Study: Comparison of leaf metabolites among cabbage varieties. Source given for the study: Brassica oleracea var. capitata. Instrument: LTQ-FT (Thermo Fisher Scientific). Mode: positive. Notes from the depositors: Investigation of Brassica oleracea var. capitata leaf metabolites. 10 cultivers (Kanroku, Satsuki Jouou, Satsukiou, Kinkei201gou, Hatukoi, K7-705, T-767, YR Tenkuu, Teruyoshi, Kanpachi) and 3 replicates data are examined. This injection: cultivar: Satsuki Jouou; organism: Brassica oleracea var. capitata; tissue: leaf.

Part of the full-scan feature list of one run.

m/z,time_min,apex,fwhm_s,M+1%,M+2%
1125.613,5.70,5.6e3,71,-,-
236.184,5.73,4.0e4,26,-,-
811.377,5.73,2.5e4,12,-,-
311.988,5.73,9.7e3,10,-,-
1080.556,5.73,7.9e3,14,-,-
269.814,5.73,7.4e3,18,-,-
1362.768,5.73,6.6e3,12,-,-
307.994,5.76,4.3e4,10,17,105
267.950,5.76,3.8e4,12,-,-
265.954,5.76,3.5e4,8,-,-
811.401,5.76,2.7e4,12,-,-
376.034,5.76,1.6e4,8,-,-
310.003,5.76,1.5e4,10,-,-
834.409,5.76,1.2e4,12,-,-
810.342,5.76,1.1e4,6,135,-
269.948,5.76,1.0e4,16,-,-
1102.617,5.76,9.2e3,10,-,-
818.397,5.76,8.4e3,12,-,-
1116.059,5.76,7.4e3,12,-,-
611.300,5.76,7.0e3,18,-,-
539.617,5.76,6.9e3,8,-,-
819.918,5.76,6.3e3,18,-,-
810.978,5.76,6.1e3,12,-,-
1233.552,5.76,5.9e3,34,-,-
1217.474,5.76,5.5e3,30,94,-
1337.880,5.76,5.2e3,51,-,-
236.184,5.93,2.2e4,9,-,-
311.995,6.05,4.6e4,11,15,-
309.004,6.05,2.7e4,28,-,-
812.422,6.05,6.5e3,17,-,-
505.176,6.20,4.9e4,7,-,-
495.157,6.20,3.9e4,7,-,-
520.181,6.20,2.9e4,12,-,-
476.160,6.20,2.8e4,9,-,-
380.031,6.25,4.5e4,9,38,-
180.069,6.25,2.7e4,7,-,-
377.040,6.25,1.6e4,11,-,-
361.134,6.25,1.6e4,12,-,-
610.242,6.27,7.4e3,15,-,-
1139.651,6.30,3.9e4,16,-,-
1189.434,6.30,3.3e4,8,-,-
377.041,6.30,3.1e4,6,-,-
494.138,6.30,2.6e4,30,-,-
157.096,6.35,5.1e4,10,-,-
475.176,6.35,4.2e4,10,-,-
885.248,6.35,3.7e4,22,-,-
494.147,6.35,3.4e4,17,-,-
864.318,6.38,4.3e4,17,-,-
723.162,6.38,3.0e4,20,-,-
723.181,6.38,2.5e4,5,-,-
223.585,6.40,1.8e4,19,-,-
157.095,6.43,3.1e4,7,-,-
1027.354,6.47,4.6e4,9,-,-
702.235,6.47,3.8e4,18,-,-
490.161,6.47,3.4e4,15,-,-
702.252,6.47,2.5e4,20,-,-
365.105,6.47,2.0e4,21,-,-
685.209,6.47,1.9e4,13,-,-
1044.315,6.47,1.7e4,9,-,-
494.163,6.47,1.3e4,20,-,-
490.184,6.47,1.2e4,20,-,-
1386.495,6.50,5.0e4,13,-,-
832.292,6.50,4.0e4,7,-,-
249.206,6.50,2.9e4,17,-,-
223.589,6.50,2.2e4,20,-,-
264.066,6.52,5.1e4,13,-,-
379.038,6.52,3.2e4,29,-,-
666.245,6.52,3.1e4,8,-,-
846.309,6.55,5.1e4,8,-,-
264.073,6.55,4.2e4,9,-,-
432.171,6.55,3.9e4,18,-,-
381.083,6.55,3.8e4,20,-,-
783.216,6.55,3.3e4,9,-,-
383.077,6.55,3.2e4,29,-,-
378.025,6.55,3.1e4,38,-,-
644.143,6.55,3.1e4,9,-,-
222.097,6.55,2.2e4,9,-,-
489.186,6.55,2.1e4,9,-,-
489.176,6.55,1.5e4,21,-,-
263.015,6.62,4.3e4,12,-,-
236.184,6.62,2.9e4,18,-,-
441.100,6.62,1.8e4,16,-,-
981.973,6.62,1.8e4,14,-,-
377.032,6.62,1.0e4,14,-,-
864.318,6.65,3.8e4,8,-,-
475.177,6.65,3.1e4,16,-,-
266.232,6.65,2.8e4,5,-,-
651.245,6.65,2.7e4,7,-,-
1139.651,6.71,4.9e4,16,78,27
340.123,6.71,2.4e4,16,-,-
325.106,6.71,1.7e4,8,-,-
609.256,6.73,4.6e4,18,25,-
1118.720,6.73,4.2e4,14,78,-
611.287,6.73,2.4e4,18,-,-
263.012,6.73,2.1e4,10,-,-
810.373,6.73,1.8e4,17,79,-
224.185,6.73,1.0e4,8,-,-
377.041,6.76,4.9e4,28,-,-
609.292,6.76,2.5e4,17,-,-
376.042,6.76,2.2e4,11,-,-
235.182,6.76,2.1e4,24,-,-
376.090,6.76,1.5e4,6,-,-
810.899,6.76,9.7e3,13,-,-
242.085,6.79,3.3e4,9,-,-
609.302,6.79,1.5e4,7,-,-
1103.701,6.86,3.3e4,27,-,-
236.184,6.92,3.0e4,22,-,-
308.085,6.96,4.4e4,8,-,-
379.038,6.98,4.0e4,26,-,-
378.026,7.01,4.7e4,306,-,-
1218.772,7.01,4.0e4,13,-,-
342.139,7.01,3.9e4,8,-,-
236.184,7.01,3.4e4,21,-,-
460.189,7.05,1.3e4,9,-,-
381.078,7.08,2.2e4,10,-,-
251.069,7.11,3.5e4,9,-,-
235.176,7.11,3.2e4,46,-,-
381.035,7.11,2.1e4,27,-,-
379.038,7.14,4.4e4,19,-,-
294.263,7.17,1.8e4,22,-,-
811.401,7.17,1.3e4,16,-,-
249.206,7.20,2.8e4,14,-,-
325.112,7.20,2.2e4,16,-,-
1140.653,7.20,2.2e4,24,-,-
381.070,7.23,7.8e3,14,-,-
810.900,7.27,3.2e4,58,-,-
308.094,7.27,7.7e3,22,-,-
147.076,7.31,2.4e4,20,-,-
381.079,7.34,2.1e4,24,-,-
410.038,7.34,1.5e4,20,-,-
810.937,7.34,1.4e4,48,-,-
249.201,7.34,9.2e3,75,-,-
266.232,7.38,4.1e4,13,-,-
159.113,7.38,3.8e4,6,-,-
811.918,7.38,2.8e4,24,-,-
325.112,7.38,2.3e4,13,-,-
224.185,7.38,1.5e4,26,-,-
235.179,7.41,4.9e4,75,-,-
1139.650,7.41,3.7e4,27,-,-
611.287,7.41,2.8e4,332,-,-
1123.677,7.41,1.5e4,26,-,-
195.087,7.41,1.1e4,15,-,-
811.901,7.41,8.6e3,22,-,-
249.206,7.44,3.0e4,78,-,-
612.208,7.44,2.1e4,15,-,-
380.022,7.44,1.5e4,111,-,-
818.913,7.44,1.1e4,24,-,-
379.029,7.44,9.8e3,72,-,-
242.087,7.49,1.0e4,15,-,-
159.113,7.53,2.6e4,15,-,-
266.232,7.56,4.7e4,38,-,-
379.038,7.56,4.6e4,70,-,-
610.273,7.56,1.6e4,92,-,-
1102.621,7.56,7.3e3,24,-,-
382.029,7.59,1.2e4,27,-,-
230.990,7.63,3.0e4,9,-,-
159.113,7.63,2.0e4,31,-,-
381.035,7.63,1.8e4,15,-,-
610.297,7.63,8.6e3,52,-,-
619.043,7.71,2.3e4,44,-,-
906.428,7.71,1.9e4,14,-,-
224.185,7.71,1.4e4,45,-,-
610.305,7.71,6.9e3,21,-,-
329.006,7.74,1.2e4,16,-,-
223.579,7.74,9.6e3,24,-,-
378.043,7.78,1.3e4,56,-,-
552.176,7.81,2.0e4,30,-,-
409.019,7.81,1.8e4,12,-,-
427.016,7.81,1.8e4,20,-,-
907.431,7.81,1.1e4,35,-,-
380.036,7.81,9.2e3,42,-,-
242.087,7.81,7.2e3,26,-,-
230.990,7.84,4.7e4,32,-,-
402.084,7.84,9.2e3,28,-,-
210.057,7.90,1.8e4,28,-,-
381.035,7.90,1.7e4,16,-,-
329.006,7.90,1.3e4,12,-,-
325.113,7.90,1.2e4,23,-,-
437.972,7.95,3.9e4,28,-,-
438.980,7.95,3.6e4,16,-,-
376.042,7.95,2.9e4,90,-,-
377.067,7.98,8.1e3,30,-,-
426.009,7.98,7.1e3,10,-,-
402.087,8.01,4.5e4,32,-,-
1495.715,8.01,1.6e4,39,-,-
195.087,8.04,8.8e3,37,-,-
438.980,8.07,4.0e4,20,-,-
236.184,8.10,3.2e4,31,-,-
382.029,8.10,1.3e4,18,-,-
310.113,8.10,1.3e4,26,-,-
391.284,8.10,1.2e4,70,-,-
324.206,8.13,1.2e4,12,-,-
198.185,8.13,9.4e3,22,-,-
441.066,8.18,2.2e4,22,-,-
329.006,8.18,1.2e4,12,-,-
366.284,8.18,9.7e3,36,-,-
438.970,8.18,6.9e3,24,-,-
1102.621,8.18,6.7e3,10,-,-
405.196,8.18,6.6e3,12,-,-
906.929,8.21,2.1e4,46,-,-
409.019,8.21,1.9e4,14,-,-
159.113,8.24,2.2e4,19,-,-
207.159,8.24,8.0e3,19,-,-
230.990,8.27,2.7e4,19,-,-
310.113,8.27,1.7e4,25,-,-
818.913,8.27,1.3e4,6,-,-
210.062,8.27,1.3e4,18,-,-
611.275,8.27,6.5e3,14,-,-
360.150,8.30,3.3e4,24,-,-
195.087,8.30,6.6e3,14,-,-
324.207,8.33,1.2e4,14,-,-
379.967,8.37,1.1e4,24,-,-
329.006,8.37,8.8e3,35,-,-
424.039,8.42,1.7e4,24,-,-
380.036,8.42,1.1e4,42,-,-
198.185,8.45,1.6e4,11,-,-
540.946,8.48,2.0e4,44,50,-
380.041,8.48,5.7e3,53,-,-
308.000,8.51,1.2e4,63,-,-
610.304,8.51,6.7e3,18,-,-
159.113,8.54,2.7e4,19,-,-
267.236,8.54,5.7e3,13,-,-
811.401,8.58,1.7e4,29,-,-
309.997,8.58,1.1e4,100,-,-
324.207,8.58,1.0e4,17,-,-
344.083,8.58,8.8e3,37,-,-
308.084,8.58,6.0e3,35,-,-
540.612,8.63,2.7e4,66,54,-
377.068,8.63,1.6e4,30,-,-
1218.774,8.63,9.9e3,26,-,-
441.066,8.66,4.5e4,41,-,-
236.184,8.66,2.9e4,15,-,-
625.275,8.66,1.6e4,232,-,-
443.062,8.66,7.4e3,16,-,-
460.202,8.66,7.4e3,13,-,-
379.040,8.70,2.9e4,24,-,-
1119.646,8.70,6.7e3,64,-,-
811.879,8.70,5.9e3,15,-,-
159.113,8.73,2.7e4,26,-,-
198.185,8.73,1.4e4,15,-,-
195.087,8.73,8.7e3,13,-,-
379.038,8.76,3.9e4,89,-,-
441.054,8.76,7.3e3,32,-,-
810.452,8.76,5.2e3,11,-,-
266.232,8.80,4.2e4,57,-,-
458.093,8.80,8.4e3,24,-,-
612.287,8.80,6.3e3,24,-,-
198.185,8.85,1.2e4,11,-,-
308.091,8.88,3.2e4,49,-,-
391.284,8.88,1.2e4,35,-,-
1495.710,8.88,1.0e4,36,-,-
381.035,8.92,1.8e4,37,-,-
469.353,8.92,1.6e4,30,-,-
249.201,8.92,6.5e3,10,-,-
236.186,8.92,6.1e3,26,-,-
236.184,8.95,3.3e4,57,-,-
377.068,8.98,1.6e4,16,-,-
224.185,8.98,1.2e4,11,-,-
207.159,8.98,7.1e3,24,-,-
811.903,8.98,6.0e3,17,-,-
610.305,8.98,5.3e3,21,-,-
1124.679,9.02,9.9e3,21,-,-
1102.623,9.07,1.0e4,79,-,-
906.428,9.07,7.7e3,19,-,-
294.264,9.10,8.7e3,15,-,-
382.029,9.13,1.4e4,59,-,-
195.087,9.13,8.7e3,28,-,-
441.066,9.16,2.0e4,19,-,-
324.206,9.16,9.4e3,10,-,-
280.085,9.16,8.1e3,15,-,-
198.185,9.20,1.2e4,35,-,-
379.029,9.20,5.2e3,40,-,-
210.061,9.23,2.0e4,15,-,-
469.353,9.23,1.4e4,20,-,-
640.285,9.23,7.6e3,33,-,-
1140.654,9.23,7.5e3,36,-,-
171.076,9.26,2.3e4,23,-,-
171.075,9.26,5.9e3,39,-,-
224.185,9.31,1.6e4,56,-,-
607.264,9.31,9.2e3,44,-,-
811.918,9.34,2.2e4,94,-,-
195.087,9.41,7.2e3,23,-,-
309.997,9.41,6.4e3,15,-,-
171.076,9.44,1.6e4,17,-,-
391.284,9.44,1.1e4,22,-,-
294.263,9.44,7.5e3,10,-,-
610.210,9.48,1.1e4,92,-,-
818.412,9.53,1.7e4,102,-,-
382.029,9.56,1.3e4,31,-,-
324.206,9.56,1.0e4,31,-,-
641.270,9.59,9.6e3,81,-,-
294.264,9.59,9.0e3,20,-,-
541.280,9.59,8.5e3,34,-,-
810.452,9.59,7.9e3,53,-,-
1124.678,9.62,9.0e3,35,-,-
223.582,9.62,6.3e3,39,-,-
1139.650,9.66,8.6e3,28,-,-
753.065,9.69,8.3e3,11,-,-
812.418,9.69,7.5e3,33,-,-
309.997,9.74,9.9e3,22,-,-
811.439,9.74,5.9e3,43,-,-
469.353,9.77,2.6e4,41,-,-
1146.752,9.77,1.5e4,44,-,-
391.283,9.77,1.0e4,13,-,-
266.232,9.80,3.9e4,142,22,-
811.401,9.84,1.7e4,47,-,-
612.208,9.84,1.5e4,51,-,-
198.185,9.84,1.2e4,28,-,-
1104.703,9.84,6.9e3,23,-,-
551.351,9.87,1.7e4,31,-,-
1123.676,9.87,1.4e4,41,-,-
609.235,9.87,5.4e3,46,-,-
470.356,9.90,1.4e4,37,-,-
294.264,9.90,9.8e3,34,-,-
541.281,9.90,9.1e3,20,-,-
1147.754,9.95,1.3e4,25,-,-
236.182,9.99,1.0e4,16,-,-
611.277,9.99,7.3e3,14,-,-
380.042,10.02,7.7e3,42,-,-
249.206,10.05,2.4e4,27,-,-
235.184,10.05,9.8e3,11,-,-
377.065,10.08,4.7e4,9,-,-
195.087,10.08,1.1e4,74,-,-
381.035,10.11,1.7e4,54,-,-
324.207,10.11,1.1e4,39,-,-
207.159,10.11,9.4e3,49,-,-
437.971,10.14,3.1e4,6,-,-
230.990,10.19,2.2e4,8,-,-
906.428,10.19,1.6e4,29,-,-
171.076,10.19,1.1e4,12,-,-
647.025,10.19,6.1e3,19,-,-
409.019,10.21,4.6e4,14,-,-
210.059,10.21,4.5e4,15,-,-
236.184,10.21,2.9e4,31,-,-
234.061,10.21,2.5e4,11,-,-
402.084,10.21,2.1e4,13,-,-
631.007,10.21,2.0e4,14,-,-
786.141,10.21,1.3e4,9,-,-
402.077,10.21,1.3e4,12,-,-
801.308,10.21,1.1e4,19,-,-
437.960,10.21,8.9e3,17,-,-
210.058,10.24,3.8e4,11,-,-
378.039,10.24,2.7e4,358,-,-
162.076,10.24,9.2e3,11,-,-
423.017,10.24,9.0e3,11,-,-
329.006,10.24,8.3e3,12,-,-
409.008,10.24,6.8e3,9,-,-
143.118,10.24,6.2e3,12,-,-
379.038,10.27,4.2e4,33,-,-
322.077,10.27,1.3e4,19,-,-
198.185,10.27,9.6e3,12,-,-
380.037,10.27,9.1e3,28,-,-
1102.738,10.27,6.0e3,22,-,-
249.206,10.30,2.2e4,15,-,-
906.929,10.30,1.7e4,22,-,-
438.968,10.30,8.0e3,19,-,-
223.583,10.30,6.4e3,20,-,-
235.183,10.33,2.0e4,9,-,-
171.076,10.33,9.8e3,12,-,-
309.997,10.33,7.7e3,16,-,-
610.295,10.37,8.4e3,14,-,-
223.586,10.37,6.5e3,16,-,-
391.284,10.41,1.2e4,20,-,-
810.954,10.51,5.5e3,22,-,-
469.353,10.54,2.4e4,13,-,-
1120.727,10.54,2.2e4,110,-,-
267.236,10.54,6.5e3,25,-,-
541.280,10.58,9.3e3,41,-,-
171.076,10.63,1.1e4,17,-,-
811.439,10.63,6.1e3,66,-,-
332.133,10.69,2.1e4,6,-,-
1147.755,10.69,1.3e4,45,-,-
224.185,10.69,1.2e4,11,-,-
282.279,10.69,6.4e3,19,-,-
376.042,10.76,2.6e4,232,14,-
332.126,10.76,6.7e3,9,-,-
279.159,10.76,6.0e3,28,-,-
332.134,10.79,4.4e4,13,-,-
391.284,10.79,1.3e4,26,-,-
641.270,10.79,8.9e3,84,-,-
1146.752,10.84,1.6e4,76,-,-
381.035,10.84,1.4e4,13,-,-
198.185,10.84,1.2e4,36,-,-
259.088,10.84,1.2e4,11,-,-
182.081,10.84,1.0e4,17,-,-
195.087,10.87,8.1e3,11,-,-
223.107,10.87,7.9e3,13,-,-
540.611,10.90,2.8e4,24,-,-
308.000,10.90,1.2e4,45,-,-
171.076,10.94,3.0e4,22,-,-
1123.676,10.94,1.8e4,64,59,-
811.400,10.94,1.4e4,64,-,-
309.997,10.94,8.8e3,16,-,-
379.029,10.94,7.4e3,76,-,-
236.183,10.97,3.1e4,15,-,-
381.035,11.01,1.4e4,17,-,-
810.452,11.01,5.5e3,37,-,-
249.206,11.06,1.9e4,9,-,-
198.185,11.06,1.1e4,13,-,-
551.351,11.09,1.9e4,43,-,-
